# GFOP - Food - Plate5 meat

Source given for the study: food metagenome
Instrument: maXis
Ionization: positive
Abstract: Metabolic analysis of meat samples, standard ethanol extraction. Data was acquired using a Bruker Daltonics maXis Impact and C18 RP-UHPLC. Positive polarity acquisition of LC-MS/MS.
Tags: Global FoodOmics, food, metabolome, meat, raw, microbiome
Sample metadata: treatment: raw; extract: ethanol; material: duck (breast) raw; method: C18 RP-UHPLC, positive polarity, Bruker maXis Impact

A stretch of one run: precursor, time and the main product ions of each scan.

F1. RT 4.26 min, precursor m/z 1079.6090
169.096 / 41, 169.133 / 183, 197.128 / 336
198.133 / 36, 280.165 / 151, 296.196 / 135
298.175 / 69, 313.187 / 44, 371.228 / 999
372.232 / 161, 379.233 / 55, 397.244 / 61
470.301 / 49, 686.879 / 62, 687.374 / 41
709.387 / 81, 767.458 / 56, 793.935 / 40
835.464 / 109, 835.960 / 67, 836.459 / 47
844.467 / 70, 844.966 / 59, 884.992 / 182
885.493 / 162, 885.991 / 112, 886.507 / 40
893.997 / 166, 894.501 / 156, 895.000 / 115
992.060 / 36, 992.557 / 40, 1041.589 / 50
1042.094 / 51, 1042.600 / 36, 1079.612 / 480

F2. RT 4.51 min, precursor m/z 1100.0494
105.065 / 94, 147.113 / 101, 200.101 / 129
216.098 / 349, 235.117 / 96, 244.092 / 118
257.123 / 116, 260.196 / 134, 300.155 / 198
318.108 / 146, 328.159 / 122, 331.124 / 582
374.167 / 104, 385.134 / 162, 402.161 / 999
403.164 / 180, 430.304 / 101, 431.195 / 159
487.250 / 212, 488.248 / 87, 515.245 / 491
516.247 / 147, 617.258 / 100, 646.287 / 172
761.307 / 83, 805.925 / 571, 806.429 / 440
806.930 / 282, 807.431 / 125, 832.343 / 174
945.429 / 172, 946.442 / 97, 1016.464 / 136
1032.557 / 127, 1033.052 / 89, 1100.052 / 281

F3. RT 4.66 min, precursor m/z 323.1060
84.045 / 181, 112.020 / 78, 114.036 / 111
120.080 / 999, 121.083 / 103, 130.031 / 216
131.045 / 49, 146.061 / 45, 149.059 / 58
166.084 / 224, 233.065 / 52, 259.106 / 64

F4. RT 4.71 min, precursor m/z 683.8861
86.097 / 41, 102.054 / 58, 129.101 / 97
159.079 / 37, 173.093 / 46, 183.149 / 65
185.091 / 423, 185.165 / 35, 186.093 / 65
201.087 / 322, 211.120 / 36, 211.141 / 35
229.116 / 40, 242.151 / 42, 254.152 / 38
286.140 / 73, 286.176 / 193, 287.176 / 37
298.148 / 66, 300.153 / 65, 314.135 / 999
315.138 / 154, 315.173 / 37, 316.143 / 44
385.209 / 114, 413.203 / 718, 414.205 / 189
442.277 / 79, 485.284 / 38, 513.310 / 108
514.310 / 41, 526.286 / 265, 527.288 / 62
597.321 / 92, 600.344 / 257, 601.352 / 97

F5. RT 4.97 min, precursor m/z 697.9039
86.098 / 41, 102.054 / 37, 129.102 / 105
157.102 / 28, 183.150 / 41, 185.092 / 413
185.164 / 34, 186.094 / 35, 201.087 / 255
201.124 / 44, 211.144 / 79, 226.159 / 32
242.149 / 47, 286.142 / 62, 287.139 / 35
298.149 / 31, 300.153 / 32, 314.135 / 999
314.208 / 157, 315.138 / 138, 315.177 / 51
367.202 / 31, 385.211 / 72, 413.205 / 710
414.207 / 174, 415.207 / 34, 470.310 / 74
485.287 / 52, 526.288 / 257, 527.289 / 68
528.290 / 29, 541.344 / 98, 597.328 / 100
628.378 / 224, 629.378 / 84, 654.349 / 72

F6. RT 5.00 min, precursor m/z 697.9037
86.097 / 78, 102.056 / 95, 120.082 / 92
129.104 / 115, 157.100 / 58, 169.097 / 63
183.112 / 48, 183.151 / 68, 185.092 / 449
186.094 / 75, 201.087 / 311, 211.142 / 60
212.141 / 42, 226.158 / 57, 227.105 / 40
229.119 / 52, 240.137 / 47, 286.142 / 75
298.150 / 107, 300.160 / 44, 314.135 / 999
314.208 / 159, 315.141 / 142, 385.209 / 77
413.205 / 542, 414.210 / 116, 453.285 / 72
470.305 / 66, 485.283 / 91, 526.288 / 202
527.287 / 67, 541.346 / 124, 597.332 / 39
628.379 / 233, 629.384 / 122, 654.341 / 47

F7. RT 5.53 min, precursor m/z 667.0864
84.078 / 34, 120.079 / 34, 129.104 / 103
143.119 / 27, 227.104 / 26, 477.985 / 24
622.029 / 999, 623.035 / 139

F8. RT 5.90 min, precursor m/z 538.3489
104.107 / 210, 105.110 / 28, 134.991 / 20
184.073 / 999, 185.077 / 107, 186.079 / 29
258.110 / 22, 337.275 / 48, 502.326 / 23
518.323 / 58, 519.324 / 20, 520.343 / 144
521.342 / 62, 535.322 / 60, 536.329 / 20
538.356 / 41

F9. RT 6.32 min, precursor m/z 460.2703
85.030 / 32, 105.071 / 22, 107.086 / 160
111.045 / 37, 119.085 / 999, 120.088 / 96
129.054 / 57, 133.065 / 40, 135.000 / 24
135.081 / 593, 136.084 / 41, 147.061 / 34
184.072 / 94, 281.141 / 69, 415.214 / 26

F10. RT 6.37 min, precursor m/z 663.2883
81.072 / 18, 95.086 / 19, 97.101 / 20
133.102 / 21, 137.131 / 18, 155.009 / 54
184.067 / 21, 188.090 / 25, 309.015 / 18
311.124 / 25, 337.275 / 999, 338.276 / 241
339.279 / 24, 359.267 / 21, 369.195 / 34
397.157 / 20, 415.166 / 38, 540.002 / 27
578.292 / 23, 622.033 / 298, 623.035 / 24

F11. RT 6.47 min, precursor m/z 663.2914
95.086 / 13, 98.985 / 29, 109.100 / 14
121.102 / 12, 155.010 / 213, 173.021 / 38
211.037 / 29, 229.046 / 65, 234.977 / 44
247.059 / 36, 263.235 / 23, 291.004 / 29
309.014 / 19, 337.274 / 999, 338.277 / 232
339.279 / 26, 473.267 / 22, 622.028 / 57

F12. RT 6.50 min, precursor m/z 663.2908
95.085 / 17, 98.984 / 29, 109.103 / 11
121.102 / 13, 149.130 / 15, 155.011 / 193
173.019 / 37, 211.036 / 33, 229.048 / 51
234.976 / 44, 247.057 / 33, 263.237 / 15
286.989 / 28, 290.998 / 23, 309.012 / 15
337.274 / 999, 338.278 / 219, 339.280 / 25
361.272 / 14, 401.059 / 12, 473.262 / 21
498.203 / 14, 622.029 / 55

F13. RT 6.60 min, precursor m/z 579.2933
95.085 / 87, 98.985 / 86, 104.108 / 313
155.009 / 355, 184.074 / 999, 185.074 / 104
192.958 / 61, 263.239 / 57, 337.271 / 182
343.193 / 96, 476.321 / 98, 479.185 / 469
480.196 / 142, 494.328 / 511, 495.333 / 120
497.198 / 992, 498.202 / 273, 499.213 / 47

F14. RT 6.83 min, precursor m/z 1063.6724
104.107 / 132, 184.073 / 247, 185.077 / 14
258.110 / 11, 502.330 / 39, 503.334 / 11
520.341 / 999, 521.344 / 280, 522.346 / 50
526.330 / 34, 527.333 / 10, 534.356 / 12
542.322 / 19, 544.340 / 952, 545.344 / 283
546.346 / 55, 558.356 / 11, 623.440 / 12
1063.673 / 332

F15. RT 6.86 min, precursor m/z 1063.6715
104.107 / 182, 105.110 / 14, 184.073 / 301
185.076 / 18, 258.110 / 19, 483.252 / 14
502.329 / 37, 503.331 / 10, 520.340 / 999
521.343 / 278, 522.347 / 55, 526.332 / 47
527.333 / 13, 534.355 / 15, 542.322 / 36
543.328 / 13, 544.340 / 970, 545.344 / 320
546.346 / 56, 558.360 / 11, 566.323 / 21
568.342 / 11, 1063.671 / 229

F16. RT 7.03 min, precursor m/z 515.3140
86.097 / 46, 104.107 / 416, 105.110 / 16
146.982 / 161, 162.947 / 11, 163.017 / 10
180.957 / 17, 184.073 / 58, 198.968 / 22
212.051 / 14, 216.980 / 16, 240.100 / 24
254.993 / 11, 313.274 / 226, 314.278 / 41
334.962 / 17, 359.183 / 15, 415.222 / 20
419.257 / 13, 437.200 / 18, 449.196 / 21
459.249 / 999, 460.251 / 149, 461.254 / 13
467.212 / 15, 478.263 / 28, 478.330 / 102
479.332 / 32, 485.775 / 44, 486.278 / 25
515.315 / 73

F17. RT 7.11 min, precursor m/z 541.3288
60.084 / 20, 86.097 / 81, 95.086 / 22
97.101 / 24, 104.108 / 190, 109.102 / 18
111.117 / 20, 121.101 / 40, 124.999 / 85
135.116 / 42, 146.981 / 999, 147.982 / 15
149.132 / 34, 164.994 / 66, 184.073 / 911
185.079 / 31, 212.050 / 30, 240.099 / 82
241.131 / 18, 247.241 / 23, 258.112 / 23
265.250 / 35, 339.289 / 900, 340.292 / 133
361.273 / 31, 364.022 / 27, 475.216 / 44
483.246 / 16, 485.265 / 629, 486.267 / 112
504.279 / 23, 505.204 / 22, 523.211 / 24
526.330 / 17, 528.352 / 34, 541.325 / 66

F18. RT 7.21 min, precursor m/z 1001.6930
104.107 / 105, 184.073 / 117, 240.100 / 15
480.346 / 999, 481.349 / 261, 482.359 / 128
483.363 / 25, 494.361 / 11, 504.346 / 35
522.356 / 913, 523.359 / 260, 524.362 / 46
536.371 / 11, 1001.693 / 300

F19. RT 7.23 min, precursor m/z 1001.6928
104.107 / 142, 105.110 / 10, 184.073 / 150
240.100 / 22, 480.346 / 999, 481.349 / 259
482.357 / 107, 483.362 / 21, 494.362 / 13
502.327 / 11, 504.345 / 41, 505.346 / 10
522.356 / 874, 523.360 / 256, 524.363 / 47
536.369 / 12, 1001.692 / 214

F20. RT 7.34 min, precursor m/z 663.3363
104.107 / 13, 133.085 / 8, 155.010 / 12
184.074 / 35, 337.275 / 33, 338.274 / 9
339.289 / 12, 527.354 / 6, 543.387 / 29
544.394 / 12, 561.401 / 14, 562.399 / 15
563.403 / 33, 622.028 / 25, 661.360 / 6
663.336 / 999

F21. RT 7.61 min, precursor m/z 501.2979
120.965 / 45, 124.998 / 17, 136.931 / 40
154.942 / 57, 172.954 / 18, 184.073 / 50
190.961 / 29, 195.002 / 97, 210.968 / 40
228.979 / 87, 234.910 / 21, 246.986 / 28
252.919 / 23, 270.921 / 17, 285.281 / 16
290.931 / 28, 295.958 / 17, 308.945 / 169
326.955 / 49, 341.306 / 518, 342.309 / 91
346.957 / 26, 364.970 / 107, 381.298 / 39
382.987 / 23, 421.202 / 26, 439.216 / 19
443.256 / 105, 444.259 / 40, 459.216 / 55
461.264 / 999, 462.267 / 183, 477.230 / 321
478.232 / 100, 495.240 / 210, 496.243 / 63

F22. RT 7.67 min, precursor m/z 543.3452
86.096 / 44, 104.107 / 414, 105.112 / 19
133.085 / 12, 146.982 / 168, 164.991 / 14
176.994 / 10, 180.959 / 12, 184.074 / 87
198.969 / 22, 212.048 / 17, 216.979 / 15
240.101 / 25, 258.112 / 19, 291.232 / 11
334.960 / 16, 341.236 / 12, 341.305 / 227
342.308 / 43, 373.199 / 17, 443.253 / 22
447.286 / 12, 465.220 / 17, 477.228 / 17
487.280 / 999, 488.281 / 183, 489.285 / 18
503.243 / 13, 506.290 / 30, 506.359 / 108
507.366 / 36, 513.809 / 58, 514.309 / 26
543.345 / 99

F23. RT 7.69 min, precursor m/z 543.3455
86.096 / 48, 104.107 / 334, 105.108 / 23
121.064 / 32, 124.998 / 28, 133.087 / 18
146.981 / 113, 165.092 / 22, 184.073 / 283
185.081 / 20, 240.101 / 29, 247.202 / 21
258.109 / 23, 291.235 / 21, 341.304 / 251
342.311 / 39, 373.197 / 18, 485.265 / 32
487.279 / 999, 488.287 / 150, 506.357 / 31
507.361 / 20, 543.341 / 48

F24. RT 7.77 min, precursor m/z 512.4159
72.083 / 54, 89.061 / 457, 90.063 / 66
104.105 / 65, 125.002 / 80, 133.086 / 999
134.086 / 70, 167.979 / 97, 177.112 / 389
184.073 / 445, 221.132 / 48, 239.152 / 93
240.109 / 49, 283.171 / 128, 315.214 / 53
327.201 / 632, 328.203 / 82, 329.217 / 49
341.304 / 142, 359.251 / 195, 368.325 / 56
421.196 / 260, 439.206 / 123, 440.206 / 56
449.239 / 162, 450.247 / 68, 451.257 / 76
457.212 / 48, 466.330 / 53, 510.294 / 125
510.401 / 164

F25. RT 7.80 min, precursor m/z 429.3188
125.000 / 35, 184.074 / 112, 384.323 / 68
426.358 / 44, 429.321 / 999

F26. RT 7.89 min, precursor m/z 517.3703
125.000 / 32, 184.073 / 353, 341.302 / 36
342.310 / 39, 475.283 / 36, 517.372 / 999

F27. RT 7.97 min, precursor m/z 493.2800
184.074 / 297, 185.076 / 50, 293.184 / 47
311.192 / 79, 413.325 / 999, 414.329 / 333
415.326 / 62

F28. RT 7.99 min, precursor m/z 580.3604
97.102 / 41, 99.043 / 61, 123.113 / 30
124.080 / 36, 142.091 / 31, 173.080 / 73
184.074 / 139, 267.267 / 71, 270.320 / 34
302.252 / 32, 310.313 / 38, 341.306 / 53
342.310 / 34, 395.312 / 119, 439.342 / 999
440.345 / 313, 441.348 / 46, 457.350 / 484
458.351 / 89, 501.373 / 70, 518.327 / 29
577.412 / 43

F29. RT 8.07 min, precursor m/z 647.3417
184.073 / 176, 527.394 / 26, 528.389 / 8
567.384 / 7, 647.342 / 999

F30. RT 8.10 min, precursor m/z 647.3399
89.061 / 23, 133.082 / 25, 184.074 / 538
185.076 / 32, 337.111 / 43, 527.393 / 36
647.342 / 999

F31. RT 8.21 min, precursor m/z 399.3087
175.016 / 248, 184.073 / 84, 193.026 / 36
231.077 / 155, 287.136 / 35, 311.299 / 87
399.309 / 999

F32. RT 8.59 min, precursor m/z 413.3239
184.075 / 56, 319.200 / 45, 320.202 / 42
337.206 / 188, 410.477 / 74, 413.325 / 999

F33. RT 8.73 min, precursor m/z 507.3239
120.082 / 70, 184.073 / 96, 206.067 / 32
256.267 / 99, 270.226 / 32, 296.240 / 999
297.245 / 239, 298.237 / 85, 314.250 / 239
315.257 / 120, 443.311 / 58, 489.314 / 158
490.318 / 63, 507.327 / 34

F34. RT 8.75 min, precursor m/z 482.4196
85.030 / 304, 144.101 / 97, 184.073 / 137
297.206 / 33, 321.316 / 33, 423.353 / 59
480.340 / 32, 480.410 / 37, 480.512 / 123
482.419 / 999

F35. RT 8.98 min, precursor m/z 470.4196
85.029 / 716, 184.073 / 446, 411.345 / 287
470.423 / 999

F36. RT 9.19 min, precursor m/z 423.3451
184.069 / 52, 380.381 / 23, 423.345 / 999

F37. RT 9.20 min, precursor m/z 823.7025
184.074 / 173, 185.075 / 12, 423.345 / 999
424.348 / 272, 425.351 / 41

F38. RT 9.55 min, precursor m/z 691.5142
138.054 / 23, 184.073 / 98, 189.112 / 22
211.096 / 34, 227.129 / 25, 339.295 / 27
351.213 / 57, 352.224 / 18, 353.223 / 55
354.234 / 23, 389.249 / 21, 407.241 / 26
409.257 / 54, 410.261 / 20, 415.234 / 29
437.213 / 37, 447.291 / 23, 483.374 / 26
505.350 / 72, 506.359 / 22, 549.479 / 23
563.374 / 26, 688.487 / 62, 689.495 / 274
691.511 / 999

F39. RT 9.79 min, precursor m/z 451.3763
451.377 / 999

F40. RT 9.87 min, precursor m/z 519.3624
116.053 / 39, 120.080 / 265, 166.086 / 111
174.092 / 120, 175.094 / 32, 184.073 / 329
206.065 / 140, 208.063 / 28, 220.099 / 26
252.066 / 41, 268.300 / 269, 269.304 / 65
283.247 / 41, 309.264 / 69, 310.268 / 22
311.276 / 23, 326.289 / 999, 327.293 / 347
328.287 / 78, 370.347 / 56, 416.354 / 194
417.360 / 56, 473.358 / 23, 502.334 / 69
517.374 / 22, 519.361 / 401
